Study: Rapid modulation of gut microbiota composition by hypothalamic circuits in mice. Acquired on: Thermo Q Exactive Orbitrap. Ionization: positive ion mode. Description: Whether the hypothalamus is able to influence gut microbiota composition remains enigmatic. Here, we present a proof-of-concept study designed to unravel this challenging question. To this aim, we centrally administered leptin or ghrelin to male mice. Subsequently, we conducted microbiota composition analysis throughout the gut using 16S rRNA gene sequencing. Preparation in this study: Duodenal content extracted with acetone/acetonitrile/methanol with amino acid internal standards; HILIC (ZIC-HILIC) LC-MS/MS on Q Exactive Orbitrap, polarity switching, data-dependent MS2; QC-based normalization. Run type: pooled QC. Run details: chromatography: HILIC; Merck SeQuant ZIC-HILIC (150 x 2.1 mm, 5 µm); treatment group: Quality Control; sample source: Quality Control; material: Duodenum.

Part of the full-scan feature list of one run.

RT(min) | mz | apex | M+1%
0.16 | 96.057 | 5.0e4 | -
0.21 | 62.060 | 1.6e5 | -
0.26 | 104.071 | 5.5e5 | -
0.32 | 76.039 | 2.9e5 | -
0.32 | 745.555 | 2.4e4 | -
0.37 | 61.040 | 2.4e5 | -
0.37 | 103.011 | 3.4e4 | -
0.37 | 81.049 | 3.0e4 | -
0.48 | 72.081 | 7.3e5 | -
0.48 | 66.034 | 1.6e5 | -
0.48 | 123.100 | 4.7e4 | -
0.54 | 146.980 | 1.2e6 | -
0.54 | 148.993 | 1.6e5 | -
0.59 | 105.042 | 9.2e5 | -
0.59 | 64.016 | 7.9e5 | -
0.59 | 96.064 | 4.1e5 | -
0.59 | 115.070 | 2.5e5 | -
0.59 | 84.044 | 1.2e5 | -
0.59 | 96.057 | 5.1e4 | -
0.59 | 400.321 | 3.3e4 | -
0.59 | 114.072 | 2.9e4 | -
0.59 | 202.130 | 2.6e4 | -
0.65 | 81.065 | 3.4e4 | -
0.70 | 83.040 | 1.4e5 | -
0.70 | 298.274 | 7.3e4 | -
0.75 | 72.081 | 6.7e5 | -
0.75 | 162.058 | 3.5e4 | -
0.81 | 103.095 | 3.6e4 | -
0.86 | 309.242 | 4.7e5 | -
0.92 | 369.351 | 1.1e6 | -
0.92 | 372.311 | 9.6e5 | -
0.92 | 353.268 | 9.2e5 | -
0.92 | 355.284 | 7.1e5 | -
0.92 | 279.232 | 2.3e5 | -
0.92 | 200.165 | 1.2e5 | -
0.92 | 377.324 | 8.4e4 | -
0.92 | 502.498 | 4.8e4 | -
0.97 | 324.289 | 1.1e6 | -
0.97 | 171.149 | 1.0e6 | -
0.97 | 105.070 | 6.2e5 | -
0.97 | 139.112 | 5.5e5 | -
0.97 | 210.112 | 4.5e5 | -
0.97 | 179.064 | 4.3e5 | -
0.97 | 300.289 | 3.1e5 | -
0.97 | 251.185 | 2.8e5 | -
0.97 | 326.305 | 2.5e5 | -
0.97 | 180.102 | 2.4e5 | -
0.97 | 214.180 | 2.2e5 | -
0.97 | 208.133 | 1.9e5 | -
0.97 | 321.242 | 1.9e5 | -
0.97 | 143.107 | 1.5e5 | -
0.97 | 386.253 | 1.1e5 | -
0.97 | 294.227 | 1.1e5 | -
0.97 | 284.186 | 1.1e5 | -
0.97 | 223.169 | 9.3e4 | -
0.97 | 83.049 | 8.6e4 | -
0.97 | 175.132 | 8.0e4 | -
0.97 | 222.134 | 7.7e4 | -
0.97 | 102.055 | 7.1e4 | -
1.03 | 501.307 | 1.2e6 | -
1.03 | 60.045 | 9.9e5 | -
1.03 | 261.126 | 8.1e5 | -
1.03 | 137.046 | 7.1e5 | -
1.03 | 256.175 | 6.2e5 | -
1.03 | 427.324 | 6.0e5 | -
1.03 | 130.050 | 4.3e5 | -
1.03 | 239.149 | 4.1e5 | -
1.03 | 356.254 | 3.4e5 | -
1.03 | 388.253 | 2.3e5 | -
1.03 | 285.217 | 1.8e5 | -
1.03 | 110.020 | 1.8e5 | -
1.03 | 144.066 | 1.8e5 | -
1.03 | 520.331 | 1.6e5 | -
1.03 | 216.196 | 1.2e5 | -
1.03 | 226.165 | 1.1e5 | -
1.03 | 147.076 | 8.1e4 | -
1.03 | 142.086 | 7.7e4 | -
1.03 | 186.149 | 6.7e4 | -
1.03 | 564.358 | 6.4e4 | -
1.03 | 140.071 | 6.2e4 | -
1.03 | 203.139 | 6.2e4 | -
1.03 | 171.076 | 6.0e4 | -
1.09 | 210.149 | 8.0e5 | -
1.09 | 542.354 | 4.7e5 | -
1.09 | 181.133 | 1.3e5 | -
1.15 | 215.139 | 7.9e5 | -
1.15 | 201.123 | 7.7e5 | -
1.15 | 151.097 | 4.7e5 | -
1.15 | 136.112 | 4.4e5 | -
1.15 | 144.102 | 2.5e5 | -
1.15 | 192.138 | 7.2e4 | -
1.15 | 167.118 | 5.5e4 | -
1.15 | 199.181 | 3.3e4 | -
1.20 | 116.071 | 1.3e6 | -
1.20 | 88.039 | 9.4e5 | -
1.20 | 114.091 | 2.5e5 | -
1.20 | 174.128 | 2.4e5 | -
1.20 | 123.085 | 2.4e5 | -
1.20 | 217.118 | 2.0e5 | -
1.20 | 150.091 | 1.4e5 | -
1.20 | 222.149 | 4.7e4 | -
1.20 | 206.190 | 4.5e4 | -
1.20 | 75.100 | 4.3e4 | -
1.20 | 137.071 | 3.8e4 | -
1.20 | 93.045 | 3.3e4 | -
1.20 | 170.096 | 3.3e4 | -
1.20 | 136.076 | 3.1e4 | -
1.26 | 71.060 | 2.9e5 | -
1.26 | 146.096 | 2.5e5 | -
1.26 | 108.081 | 9.5e4 | -
1.26 | 164.143 | 4.5e4 | -
1.26 | 114.062 | 3.4e4 | -
1.31 | 158.096 | 4.4e5 | -
1.31 | 60.081 | 3.3e5 | -
1.31 | 180.102 | 3.0e5 | -
1.31 | 516.299 | 2.9e5 | 25
1.31 | 227.139 | 2.6e5 | -
1.31 | 228.159 | 2.4e5 | -
1.31 | 62.060 | 2.1e5 | -
1.31 | 305.186 | 1.8e5 | -
1.31 | 371.243 | 1.6e5 | -
1.31 | 353.232 | 1.4e5 | -
1.31 | 389.255 | 1.0e5 | -
1.31 | 144.081 | 8.8e4 | -
1.31 | 638.346 | 7.0e4 | -
1.31 | 164.107 | 6.0e4 | -
1.31 | 150.128 | 5.6e4 | -
1.31 | 154.123 | 4.9e4 | -
1.31 | 152.082 | 4.3e4 | -
1.31 | 302.196 | 3.5e4 | -
1.37 | 242.139 | 9.3e5 | -
1.37 | 245.095 | 6.5e5 | -
1.37 | 64.016 | 3.8e5 | -
1.37 | 105.042 | 3.6e5 | -
1.37 | 256.154 | 3.2e5 | -
1.37 | 79.990 | 2.1e5 | -
1.37 | 268.154 | 1.8e5 | -
1.37 | 339.253 | 1.1e5 | -
1.37 | 196.097 | 9.6e4 | -
1.37 | 172.097 | 6.9e4 | -
1.37 | 351.216 | 4.8e4 | -
1.37 | 151.087 | 3.1e4 | -
1.37 | 107.060 | 3.0e4 | -
1.37 | 181.097 | 3.0e4 | -
1.42 | 212.149 | 1.0e6 | -
1.42 | 563.265 | 3.2e5 | -
1.42 | 186.113 | 2.5e5 | -
1.42 | 133.086 | 6.6e4 | -
1.42 | 89.060 | 5.8e4 | -
1.48 | 256.175 | 1.3e6 | -
1.48 | 238.144 | 1.1e6 | -
1.48 | 245.150 | 1.0e6 | -
1.48 | 239.149 | 9.7e5 | -
1.48 | 424.306 | 7.4e5 | -
1.48 | 160.097 | 5.6e5 | -
1.48 | 168.123 | 4.4e5 | -
1.48 | 358.179 | 4.1e5 | -
1.48 | 360.195 | 3.3e5 | -
1.48 | 273.181 | 3.1e5 | -
1.48 | 212.128 | 2.6e5 | -
1.48 | 259.165 | 2.3e5 | -
1.48 | 158.081 | 1.5e5 | -
1.48 | 130.050 | 1.4e5 | -
1.48 | 182.081 | 6.2e4 | -
1.48 | 164.038 | 6.2e4 | -
1.48 | 237.149 | 5.7e4 | -
1.53 | 344.261 | 1.3e6 | -
1.53 | 119.061 | 1.3e6 | -
1.53 | 112.076 | 1.1e6 | -
1.53 | 149.074 | 1.1e6 | -
1.53 | 342.238 | 1.0e6 | 22
1.53 | 372.293 | 6.0e5 | -
1.53 | 344.228 | 5.2e5 | -
1.53 | 80.049 | 5.0e5 | -
1.53 | 372.249 | 5.0e5 | -
1.53 | 356.254 | 5.0e5 | -
1.53 | 231.134 | 3.3e5 | -
1.53 | 115.050 | 2.8e5 | -
1.53 | 300.202 | 2.8e5 | -
1.53 | 243.170 | 2.7e5 | -
1.53 | 215.139 | 2.0e5 | -
1.53 | 146.081 | 1.9e5 | -
1.53 | 83.081 | 1.3e5 | -
1.53 | 204.123 | 1.3e5 | -
1.53 | 89.071 | 9.2e4 | -
1.53 | 91.058 | 8.0e4 | -
1.53 | 111.092 | 7.7e4 | -
1.53 | 170.081 | 7.2e4 | -
1.53 | 80.037 | 6.5e4 | -
1.53 | 106.052 | 6.4e4 | -
1.53 | 114.070 | 6.1e4 | -
1.53 | 400.323 | 5.6e4 | -
1.53 | 96.044 | 5.4e4 | -
1.58 | 314.207 | 9.4e5 | -
1.58 | 328.223 | 7.0e5 | -
1.58 | 217.118 | 4.4e5 | -
1.58 | 358.233 | 4.2e5 | -
1.58 | 401.239 | 4.2e5 | -
1.58 | 443.286 | 4.2e5 | -
1.58 | 325.212 | 3.9e5 | -
1.58 | 362.174 | 3.5e5 | -
1.58 | 399.260 | 3.4e5 | -
1.58 | 376.223 | 2.1e5 | -
1.58 | 344.218 | 1.9e5 | -
1.58 | 169.097 | 6.9e4 | -
1.58 | 95.056 | 5.8e4 | -
1.58 | 83.069 | 5.7e4 | -
1.58 | 95.064 | 5.3e4 | -
1.64 | 246.152 | 1.2e6 | 12
1.64 | 385.244 | 8.9e5 | -
1.64 | 152.107 | 5.2e5 | -
1.64 | 302.171 | 4.8e5 | -
1.64 | 388.254 | 4.0e5 | -
1.64 | 170.118 | 3.4e5 | -
1.64 | 250.159 | 2.7e5 | -
1.64 | 126.091 | 2.4e5 | -
1.64 | 401.185 | 2.2e5 | -
1.64 | 802.677 | 1.7e5 | -
1.64 | 406.233 | 1.5e5 | -
1.64 | 229.155 | 1.1e5 | -
1.64 | 274.165 | 5.6e4 | -
1.69 | 139.050 | 1.3e6 | -
1.69 | 357.111 | 1.0e6 | -
1.69 | 427.292 | 7.7e5 | -
1.69 | 187.108 | 7.4e5 | -
1.69 | 404.228 | 5.9e5 | -
1.69 | 256.103 | 4.0e5 | -
1.69 | 230.165 | 1.8e5 | -
1.69 | 202.107 | 1.7e5 | -
1.69 | 299.139 | 1.2e5 | -
1.69 | 445.265 | 1.0e5 | -
1.69 | 135.117 | 7.4e4 | -
1.69 | 387.224 | 6.1e4 | -
1.75 | 417.216 | 6.9e5 | -
1.75 | 227.175 | 4.6e5 | -
1.75 | 198.113 | 4.6e5 | -
1.75 | 83.058 | 4.5e5 | -
1.75 | 484.363 | 3.2e5 | 31
1.75 | 373.222 | 1.5e5 | -
1.75 | 415.255 | 1.3e5 | -
1.75 | 81.042 | 1.0e5 | -
1.75 | 484.312 | 1.0e5 | -
1.75 | 100.112 | 9.3e4 | -
1.75 | 204.069 | 7.0e4 | -
1.75 | 181.072 | 3.5e4 | -
1.75 | 150.128 | 3.4e4 | -
1.80 | 346.197 | 1.1e6 | -
1.80 | 261.144 | 9.2e5 | -
1.80 | 533.326 | 9.1e5 | -
1.80 | 376.154 | 7.9e5 | -
1.80 | 178.090 | 3.8e5 | -
1.80 | 67.042 | 3.1e5 | -
1.80 | 432.280 | 2.9e5 | -
1.80 | 290.117 | 1.8e5 | -
1.80 | 348.158 | 1.7e5 | -
1.80 | 290.142 | 1.3e5 | -
1.80 | 328.187 | 9.2e4 | -
1.80 | 301.175 | 8.0e4 | -
1.80 | 473.226 | 7.7e4 | -
1.80 | 178.123 | 7.0e4 | -
1.80 | 81.025 | 5.0e4 | -
1.80 | 176.114 | 4.0e4 | -
1.80 | 151.087 | 3.6e4 | -
1.80 | 225.124 | 3.3e4 | -
1.85 | 373.208 | 1.1e6 | -
1.85 | 262.165 | 8.7e5 | -
1.85 | 184.097 | 6.2e5 | -
1.85 | 154.050 | 5.3e5 | -
1.85 | 482.331 | 3.1e5 | -
1.85 | 227.139 | 2.1e5 | -
1.85 | 127.087 | 1.9e5 | -
1.85 | 390.236 | 1.7e5 | -
1.85 | 247.129 | 1.4e5 | -
1.85 | 272.131 | 1.1e5 | -
1.85 | 316.132 | 1.0e5 | -
1.85 | 390.169 | 8.3e4 | -
1.85 | 326.207 | 8.3e4 | -
1.85 | 214.107 | 6.9e4 | -
1.85 | 433.211 | 6.1e4 | -
1.85 | 512.344 | 5.6e4 | -
1.85 | 127.050 | 5.4e4 | -
1.85 | 83.068 | 4.6e4 | -
1.85 | 195.088 | 4.1e4 | -
1.91 | 330.202 | 9.6e5 | 16
1.91 | 190.090 | 7.9e5 | -
1.91 | 403.201 | 4.6e5 | -
1.91 | 176.038 | 4.1e5 | -
1.91 | 114.055 | 3.5e5 | -
1.91 | 277.122 | 3.1e5 | -
1.91 | 316.187 | 3.1e5 | -
1.91 | 130.061 | 2.9e5 | -
1.91 | 141.114 | 1.6e5 | -
1.91 | 358.197 | 1.5e5 | -
1.91 | 185.092 | 1.3e5 | -
1.91 | 224.077 | 1.2e5 | -
1.91 | 194.097 | 1.2e5 | -
1.91 | 218.121 | 1.2e5 | -
1.91 | 154.062 | 1.1e5 | -
1.91 | 501.336 | 9.6e4 | -
1.91 | 501.292 | 9.6e4 | -
1.91 | 413.240 | 9.4e4 | -
1.91 | 161.092 | 8.7e4 | -
1.91 | 148.043 | 7.6e4 | -
1.91 | 230.102 | 7.4e4 | -
1.91 | 470.297 | 6.7e4 | -
1.91 | 241.118 | 5.0e4 | -
1.91 | 459.281 | 5.0e4 | -
1.91 | 419.196 | 4.1e4 | -
1.91 | 229.118 | 4.0e4 | -
1.96 | 300.192 | 9.8e5 | -
1.96 | 208.064 | 6.7e5 | -
1.96 | 314.207 | 5.9e5 | -
1.96 | 286.176 | 4.4e5 | -
1.96 | 176.074 | 3.1e5 | -
1.96 | 476.307 | 1.4e5 | -
1.96 | 212.071 | 1.4e5 | -
1.96 | 195.175 | 1.3e5 | -
1.96 | 177.164 | 1.2e5 | -
1.96 | 444.223 | 8.4e4 | -
1.96 | 255.134 | 8.3e4 | -
2.02 | 173.129 | 1.6e5 | -
2.02 | 344.218 | 1.5e5 | -
2.02 | 166.123 | 8.4e4 | -
2.07 | 429.271 | 1.3e6 | 22
2.07 | 844.687 | 9.5e5 | 54
2.07 | 497.359 | 6.7e5 | -
2.07 | 425.240 | 6.4e5 | 19
2.07 | 123.086 | 4.2e5 | -
2.07 | 190.107 | 3.8e5 | -
2.07 | 472.223 | 3.8e5 | -
2.07 | 334.143 | 3.8e5 | -
2.07 | 480.332 | 3.1e5 | -
2.07 | 417.234 | 2.6e5 | -
2.07 | 332.164 | 2.6e5 | -
2.07 | 185.129 | 2.2e5 | -
2.07 | 155.118 | 2.1e5 | -
2.07 | 170.081 | 2.0e5 | -
2.07 | 172.097 | 1.9e5 | -
2.07 | 213.123 | 1.8e5 | -
2.07 | 816.656 | 1.5e5 | -
2.07 | 399.224 | 1.3e5 | -
2.07 | 188.074 | 1.3e5 | -
2.07 | 293.149 | 1.0e5 | -
2.07 | 371.229 | 9.1e4 | -
2.07 | 168.102 | 8.3e4 | -
2.07 | 137.065 | 3.8e4 | -
2.07 | 114.070 | 3.5e4 | -
2.13 | 444.245 | 9.7e5 | 17
2.13 | 669.415 | 7.0e5 | 41
2.13 | 183.113 | 5.1e5 | -
2.13 | 164.074 | 4.5e5 | -
2.13 | 461.272 | 4.1e5 | -
2.13 | 790.640 | 2.6e5 | -
2.13 | 818.671 | 2.5e5 | 43
2.13 | 141.004 | 1.8e5 | -
2.13 | 342.202 | 1.8e5 | -
2.13 | 540.426 | 1.7e5 | -
2.13 | 441.271 | 1.4e5 | -
2.13 | 568.457 | 1.3e5 | -
2.13 | 832.687 | 8.7e4 | 59
2.13 | 344.181 | 7.5e4 | -
2.13 | 431.250 | 6.6e4 | -
2.13 | 159.113 | 5.3e4 | -
2.13 | 81.064 | 4.5e4 | -
2.13 | 152.082 | 4.4e4 | -
2.13 | 521.512 | 4.4e4 | -
2.13 | 114.062 | 3.7e4 | -
2.13 | 97.040 | 3.6e4 | -
2.13 | 555.350 | 3.3e4 | -
2.13 | 121.101 | 3.1e4 | -
2.13 | 97.064 | 2.9e4 | -
2.13 | 105.954 | 2.8e4 | -
2.18 | 291.101 | 8.0e5 | -
2.18 | 408.293 | 7.2e5 | 21
2.18 | 884.544 | 4.3e5 | 57
2.18 | 139.112 | 3.8e5 | -
2.18 | 278.212 | 2.6e5 | -
2.18 | 526.324 | 2.4e5 | -
2.18 | 762.609 | 2.4e5 | -
2.18 | 597.307 | 2.0e5 | 31
2.18 | 402.169 | 1.5e5 | -
2.18 | 389.185 | 1.5e5 | -
2.18 | 650.390 | 1.3e5 | 33
2.18 | 447.260 | 8.1e4 | -
2.24 | 474.238 | 1.3e6 | 23
2.24 | 274.140 | 1.1e6 | -
2.24 | 276.144 | 7.4e4 | -
2.24 | 246.097 | 5.2e4 | -
2.24 | 288.155 | 4.3e4 | -
2.24 | 99.055 | 3.0e4 | -
2.29 | 86.060 | 8.8e5 | -
2.29 | 456.282 | 8.4e5 | 23
2.29 | 141.102 | 2.5e5 | -
2.29 | 332.181 | 1.8e5 | -
2.29 | 320.127 | 1.4e5 | -
2.29 | 329.153 | 1.1e5 | -
2.29 | 361.197 | 7.5e4 | -
2.29 | 180.081 | 5.3e4 | -
2.35 | 413.276 | 5.5e5 | 21
2.35 | 217.118 | 4.8e5 | -
